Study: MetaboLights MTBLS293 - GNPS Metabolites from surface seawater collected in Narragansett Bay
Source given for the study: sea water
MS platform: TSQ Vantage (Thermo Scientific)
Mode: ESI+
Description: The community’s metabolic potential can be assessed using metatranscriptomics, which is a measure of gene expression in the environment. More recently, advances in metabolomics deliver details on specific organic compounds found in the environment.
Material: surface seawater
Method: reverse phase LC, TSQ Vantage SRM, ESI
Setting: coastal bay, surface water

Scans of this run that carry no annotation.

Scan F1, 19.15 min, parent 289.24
# above 15% of base peak
191.0766	253.1552	271.0835
# below 15%
149.0599	177.1550	229.1560	235.1532

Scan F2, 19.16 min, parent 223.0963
# above 15% of base peak
176.9557	177.9241	178.9562
# below 15%
99.9943

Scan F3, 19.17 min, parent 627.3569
# above 15% of base peak
243.2295	268.8581	315.1178	361.3136	405.1551	447.2657	539.3556	555.2944	581.1949	598.3725	599.2988	609.1829
# below 15%
273.2024	286.9140	387.1300	464.1687	565.2232	568.3621	582.0378	590.2285	591.4709	597.0911

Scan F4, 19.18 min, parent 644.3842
# above 15% of base peak
285.1434	302.9953	339.9164	447.1273	533.2999	557.7086	609.3418	626.4398
# below 15%
298.1943	301.0042	302.3406	397.1235	421.1624	464.6996	503.7063	528.7566	571.1245	580.9470	594.8696	601.2416	608.0584	634.8370

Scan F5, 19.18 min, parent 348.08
# above 15% of base peak
249.0462	255.0567	307.1573	311.2773	315.1515	329.3136	330.1000
# below 15%
163.0069	174.1543	181.0117	185.1510	225.2334	233.2409	237.1577	251.1930	265.2455	266.2605	281.0721	296.8980	303.0145	317.8667	324.1325

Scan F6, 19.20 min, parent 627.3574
# above 15% of base peak
227.0587	229.1086	285.2793	286.3156	329.2156	406.4283	447.9077	449.5318	459.0014	490.3842	494.4143	568.4047	582.4800	584.1990	584.9991	591.4937	596.4356	610.0485
# below 15%
388.4589	514.0505	516.2834	567.3596

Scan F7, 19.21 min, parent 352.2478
# above 15% of base peak
299.2468	317.0815	335.3185
# below 15%
227.1339	245.0188	263.1765	281.1723	307.1921

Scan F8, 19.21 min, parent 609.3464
# above 15% of base peak
285.3396	411.2611	429.2006	447.2804	590.8817
# below 15%
275.3242	313.3654	327.3464	387.1927	465.2666	503.4427	553.5750

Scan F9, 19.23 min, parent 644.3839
# above 15% of base peak
304.1953	394.3336	433.0598	448.3688	498.7623	543.3658	565.0670	573.4935	598.9184	609.0044	627.0150	627.8852	628.4491
# below 15%
343.3263	375.4622	403.1171	421.0355	430.2097	465.7328	504.9971	509.0297	587.4733

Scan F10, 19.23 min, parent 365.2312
# above 15% of base peak
293.0460	297.0950	315.0897	329.0007	333.1776	347.0972
# below 15%
112.9462	177.1283	211.0316	213.1258	225.1096	237.0813	239.2008	243.0839	252.9149	273.0854	279.0988	301.1797	318.9155	346.3015

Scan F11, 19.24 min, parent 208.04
# above 15% of base peak
137.9467	149.0643	163.9855	166.8195	180.0353	184.9348	186.9624	189.8451	199.1262
# below 15%
108.9070	124.1138	132.9950	148.0336	150.0407	151.9792	161.0926	165.0270	166.1209	178.1749	179.0596	189.1393	194.0394

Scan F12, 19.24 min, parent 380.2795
# above 15% of base peak
281.1014	299.1964	317.0680	362.2019
# below 15%
163.0583	173.9670	183.1939	211.2246	216.0650	233.9023	252.2385	259.1035	259.7664	262.9880	267.9849	275.9124	280.0730	288.1888	333.7991	336.2791	362.9620	380.2788

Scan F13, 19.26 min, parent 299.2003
# above 15% of base peak
239.1959	243.1275	253.0691	263.0861	271.1306	281.1894	284.0526
# below 15%
159.0195	171.1071	183.0346	185.2000	197.0983	199.2540	201.1095	207.2556	215.1053	221.1194	225.0166	229.2274	237.1382	255.9101	257.0792

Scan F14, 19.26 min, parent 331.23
# above 15% of base peak
187.1945	281.1831	299.1538	313.1452
# below 15%
100.8674	128.9601	131.0784	144.9372	149.0812	197.1788	199.1781	239.2930	241.1995	253.2940	263.2708	267.2546	271.1815	284.1426	295.0575

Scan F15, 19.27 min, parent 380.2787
# above 15% of base peak
221.2431	245.0036	255.0036	287.0707	307.2872	308.2445	312.0107	319.0001	322.2892	326.6956	329.3812	333.1962	337.0172	346.3292	347.3056	364.2357	365.0540
# below 15%
147.9453	157.0469	236.9144	256.1953	315.1922

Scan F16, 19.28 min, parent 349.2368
# above 15% of base peak
299.2582	313.1932	317.2121	331.1862
# below 15%
187.1405	257.2334	263.1044	281.2179	291.1615	302.9673

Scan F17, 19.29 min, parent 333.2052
# above 15% of base peak
279.2648	297.1557	315.1469
# below 15%
187.0018	201.0183	203.1426	218.9389	273.1538	324.2605

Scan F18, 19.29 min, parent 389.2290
# above 15% of base peak
239.2818	319.2375	353.3553	358.9497	366.2454	371.0925
# below 15%
139.1196	166.9248	185.0818	241.1843	246.8929	259.0365	269.1227	278.9446	288.1244	301.1666	317.1690	329.1257	343.1035	351.3226	357.2071	361.0354

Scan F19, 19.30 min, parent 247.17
# above 15% of base peak
144.9875	187.0259	201.1197	211.0917	229.0345
# below 15%
118.8816	130.9220	133.0011	146.9274	151.0463	155.0548	169.1276	182.9785	185.1647

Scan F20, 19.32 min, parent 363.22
# above 15% of base peak
313.1637	327.2577	331.1981	345.2502
# below 15%
128.8647	137.0800	148.9963	175.0665	181.1042	192.9754	221.1039	227.8876	235.1385	251.0164	267.3147	274.8679	282.2249	303.1734	309.0511	317.2346	330.3730	343.0363

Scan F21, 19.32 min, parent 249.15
# above 15% of base peak
195.1834	203.1387	213.0799	231.1150
# below 15%
104.9431	121.0276	129.0567	136.8997	146.9793	148.9331	160.9939	163.1088	165.0617	185.1433	187.0260	189.2110	193.1400	199.1798	205.1763	207.0188	221.1422

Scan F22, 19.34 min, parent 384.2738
# above 15% of base peak
187.1875	201.1404	203.1183	233.1232	281.1648	299.1624	313.1568	317.1046	330.7042	331.2598	339.0534	349.0737	366.4454
# below 15%
184.9924	190.9996	205.2160	217.0746	229.2411	265.0615	291.1932	298.2969	325.2796

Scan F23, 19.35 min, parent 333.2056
# above 15% of base peak
281.2106	299.1700	317.1366
# below 15%
149.1304	179.1115	261.0563	263.0199	277.1097	289.0585	290.0807	315.0428

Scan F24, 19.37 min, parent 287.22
# above 15% of base peak
158.9738	251.1264	269.0450
# below 15%
141.0030

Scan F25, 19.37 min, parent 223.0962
# above 15% of base peak
176.9413	177.9792
# below 15%
182.8924	203.2583

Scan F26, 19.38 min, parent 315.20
# above 15% of base peak
161.1063	207.0638	279.1736	297.1552
# below 15%
120.9481	172.9477	185.0727	187.0932	195.1742	201.0546	216.9926	223.1517	227.1774	235.2595	237.1746	241.1000	249.3047	251.2750	261.0626	269.1917	287.0030	305.6863

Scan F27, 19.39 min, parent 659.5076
# above 15% of base peak
218.0556	332.7198	359.0698	371.1476	373.3290	392.9914	522.1943	543.1444	599.2841	616.1082	622.8307	627.5289	630.9831	640.6991	641.2997
# below 15%
350.2037	379.3723	467.2350	505.3915	559.2243	591.3596	649.7783

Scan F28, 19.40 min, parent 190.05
# above 15% of base peak
148.9576	168.9854
# below 15%
145.0596	148.1190	162.1138	178.1346

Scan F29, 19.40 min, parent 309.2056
# above 15% of base peak
291.1976	292.1677

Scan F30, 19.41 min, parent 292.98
# above 15% of base peak
165.0998	219.2349	232.9977	237.1401	251.0292	275.1601
# below 15%
126.0116	149.1525	181.9354	183.0622	200.1447	220.2561	235.1128	238.1559	247.1502	248.2003	251.7815	256.0952	257.2965	260.8954	263.1529	274.1323

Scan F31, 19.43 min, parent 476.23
# above 15% of base peak
280.2322	281.3451	389.2612	411.0471	415.4118	417.2309	440.3290	457.2462	459.1853	463.5564
# below 15%
153.8664	306.3082	317.2063	353.1801	371.0912	372.4152	386.6683	400.3823	419.4510	433.3648	444.1755	466.9686

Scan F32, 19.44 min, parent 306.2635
# above 15% of base peak
233.0751	288.2028	289.0053
# below 15%
144.8156	251.0403	265.1442

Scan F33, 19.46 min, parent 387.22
# above 15% of base peak
157.1883	169.1828	183.1897	199.1475	203.1047	207.0784	211.1015	221.1211	223.0858	229.1759	235.1051	239.1998	241.1358	249.1568	253.2567	257.1010	267.0866	277.0698	295.0391	313.1751	324.3119	369.1730

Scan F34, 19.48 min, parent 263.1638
# above 15% of base peak
159.0502	177.0526	217.1018	227.0751	245.0702
# below 15%
131.0913	133.0709	135.1237	143.0041	147.0647	149.0815	161.0016	179.1085	185.0374	199.0815	209.1060

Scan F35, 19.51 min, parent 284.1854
# above 15% of base peak
252.2602	266.2038	266.9300
# below 15%
133.9230	170.0132	172.9882	184.2162	186.1866	195.9569	200.1469	212.0181	219.0120	223.8143	242.0713	251.2263	263.0957	275.1164

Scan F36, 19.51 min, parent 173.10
# above 15% of base peak
131.0347	131.8674	142.9457	144.9482	154.9975
# below 15%
66.9005	129.0460	130.1130	158.1111

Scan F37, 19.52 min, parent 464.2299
# above 15% of base peak
201.1589	299.3019	326.2308	365.2752	369.1840	379.0792	383.8043	385.0823	396.2619	400.3777	405.2446	409.2286	417.9221	427.4415	428.4103	429.2588	435.2955	443.5074	447.3956	448.1170	454.8117	455.8958

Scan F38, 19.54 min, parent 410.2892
# above 15% of base peak
325.2307	343.2351	365.2098	375.0286	392.0247	393.0766
# below 15%
219.0244	227.2704	245.1516	247.2523	259.0559	298.3610	305.1182	307.1556	318.2445	329.3406	333.2069	347.1920	357.1919	369.1751	372.1214

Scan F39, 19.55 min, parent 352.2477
# above 15% of base peak
300.2021	317.2090	318.1220	335.1913
# below 15%
153.1592	282.1221	299.2215	336.1889

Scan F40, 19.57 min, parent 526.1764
# above 15% of base peak
259.3270	264.8675	288.1091	304.2727	377.0099	385.0909	405.4687	406.2738	427.8837	463.2366	465.1172	467.8897	468.4136	484.7773	490.1530	491.4500	493.3424	507.1708	508.4130
# below 15%
269.3333	412.2500	509.4167

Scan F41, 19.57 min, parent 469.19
# above 15% of base peak
175.0433	187.0216	191.2456	200.8527	231.2102	273.1732	281.2628	305.1173	307.2666	371.2266	387.2169	389.2555	391.0161	415.2903	423.3476	431.1799	432.2407	433.1431	450.6876	451.2969
# below 15%
257.0360	427.9594

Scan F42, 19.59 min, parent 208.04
# above 15% of base peak
148.8717	166.1558	166.9335	180.1716	187.0275	188.9809	190.0471
# below 15%
143.0134	148.0168	163.1583	165.1231	174.0334	191.1651	193.1762

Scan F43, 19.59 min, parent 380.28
# above 15% of base peak
281.1935	289.2662	299.1811	317.0254	362.1751	363.1611
# below 15%
119.0497	198.0687	215.0344	227.0472	240.9940	248.0887	253.2566	257.0473	270.3262	276.1998	287.8047	306.0124	313.2115	319.1975	330.6823	344.1802

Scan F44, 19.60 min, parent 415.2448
# above 15% of base peak
118.9895	245.1429	277.0268	299.1207	317.2174	345.2364	365.2658	383.2990	385.2471	397.2130
# below 15%
133.0788	217.0120	221.0648	279.1274	285.3076	286.2195	295.0287	301.1205	379.1480	386.2491	398.0495

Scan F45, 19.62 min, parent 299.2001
# above 15% of base peak
170.9488	185.0747	239.0840	253.1182	263.1584	281.1740
# below 15%
143.0779	156.9948	159.1223	183.0843	197.0393	199.1732	207.0006	211.1417	221.0934	225.0202	229.0945	235.0934	237.1328	243.0517	257.1047	271.1614

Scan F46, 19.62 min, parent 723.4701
# above 15% of base peak
380.3275	389.2834	423.3424	449.1448	538.9259	608.8752	687.3966	690.6461	705.0787	712.3816
# below 15%
271.3343	305.2922	507.8333	611.1920	631.0316	660.4584	664.3037	691.2986	705.7013

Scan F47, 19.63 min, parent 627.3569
# above 15% of base peak
268.9865	282.1472	292.9914	294.0447	297.1150	314.1674	327.2803	390.1634	443.3736	457.2913	473.2520	485.2637	512.8694	544.9960	585.1139	591.5516	596.5033	599.4992	609.0575	610.4953
# below 15%
213.1027	479.2238

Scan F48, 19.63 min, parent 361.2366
# above 15% of base peak
307.2970	325.1600	343.1715
# below 15%
245.1316	279.1957	289.1313	303.2596

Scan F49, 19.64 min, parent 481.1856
# above 15% of base peak
383.2689	401.2206	435.0759	459.9786	463.2724
# below 15%
228.1809	266.0637	285.3214	314.9915	316.0818	338.3325	365.3753	371.3542	408.3051	414.2199	418.1278	420.9997	423.0938	424.1371	427.3175	444.4827	453.4709

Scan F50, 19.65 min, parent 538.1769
# above 15% of base peak
195.0934	295.3318	325.9675	347.1423	362.1180	373.3936	374.1143	427.9761	431.2481	432.1287	451.0591	457.9782	473.7997	491.6611	510.3838	519.4905	520.2429	528.7385
# below 15%
246.2071	354.9661	392.1387	508.9499

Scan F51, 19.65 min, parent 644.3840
# above 15% of base peak
285.2787	303.0098	464.7326	594.3983	608.8970	626.3856
# below 15%
401.1584	447.5114	472.3906	502.1212	566.2066	571.6755	581.0075	583.1559	583.6674	591.5581	600.5391	627.2424

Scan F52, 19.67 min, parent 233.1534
# above 15% of base peak
173.1334	187.0512	191.0058	215.0420
# below 15%
117.0047	119.0110	120.9174	122.9075	148.8643	151.1347	162.9423	169.0786	171.2052	175.1543	189.0568	197.1620	204.9826	208.7616	215.9868	216.8577	224.2562

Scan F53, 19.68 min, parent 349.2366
# above 15% of base peak
173.1048	239.1521	257.1513	291.1673	331.1595
# below 15%
145.0650	156.9824	159.0348	183.0771	189.1188	195.0281	197.2088	201.1357	215.1969	229.0944	299.1709	313.0664	315.1278	317.1686

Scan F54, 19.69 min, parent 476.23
# above 15% of base peak
166.0666	205.0381	229.1404	349.3562	357.3960	362.0670	386.8218	396.8473	430.9519	431.4853	432.4375	441.1278	458.0705	459.1147
# below 15%
264.0234	290.3273	318.7573	331.4111	379.1599	399.2331	414.1831	426.9923

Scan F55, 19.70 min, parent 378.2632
# above 15% of base peak
325.2025	343.1280	360.2271	361.0502
# below 15%
145.0182	248.8904	262.9516	279.0973	289.2346	297.0989	307.1737	359.2124

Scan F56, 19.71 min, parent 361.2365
# above 15% of base peak
308.1241	326.1472	343.1042	344.1689
# below 15%
147.0737	161.1033	172.9891	273.1440	301.2450	303.2082	316.1354	316.8690	320.9378	325.1958	326.9820	330.2348	334.0750	345.0814

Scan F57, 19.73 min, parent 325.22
# above 15% of base peak
265.1838	268.1281	269.1405	279.1728	289.1775	307.1974
# below 15%
159.0627	161.1021	168.9382	171.0702	197.2215	209.1318	211.2316	213.0906	215.1651	223.1745	225.1675	233.1904	251.1441	255.0340	283.0670	297.1112

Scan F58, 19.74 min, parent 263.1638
# above 15% of base peak
228.0417	246.1661
# below 15%
120.9977	122.0517	136.1407	144.1683	147.9841	160.9944	161.9850	164.0366	178.0724	181.1871	182.1488	184.0859	186.2368	200.1677	210.1832	218.0936	220.9994	222.1184

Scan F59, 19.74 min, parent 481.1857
# above 15% of base peak
220.2589	297.2540	308.1154	321.8622	365.3248	366.1474	383.2130	402.2073	404.3604	417.4357	421.3361	421.8930	424.3256	424.9750	437.2397	445.2550	446.4328	448.2344	449.4074	463.2823	463.8230	465.1759

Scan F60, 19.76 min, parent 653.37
# above 15% of base peak
206.1801	431.2045	539.2354	579.0247	584.5099	592.9882	607.3439	609.6261	616.9121	621.0555	635.1312
# below 15%
227.0672	317.1625	385.9799	387.0748	537.9314	575.3203	585.7371	599.2002	615.0426	635.7852
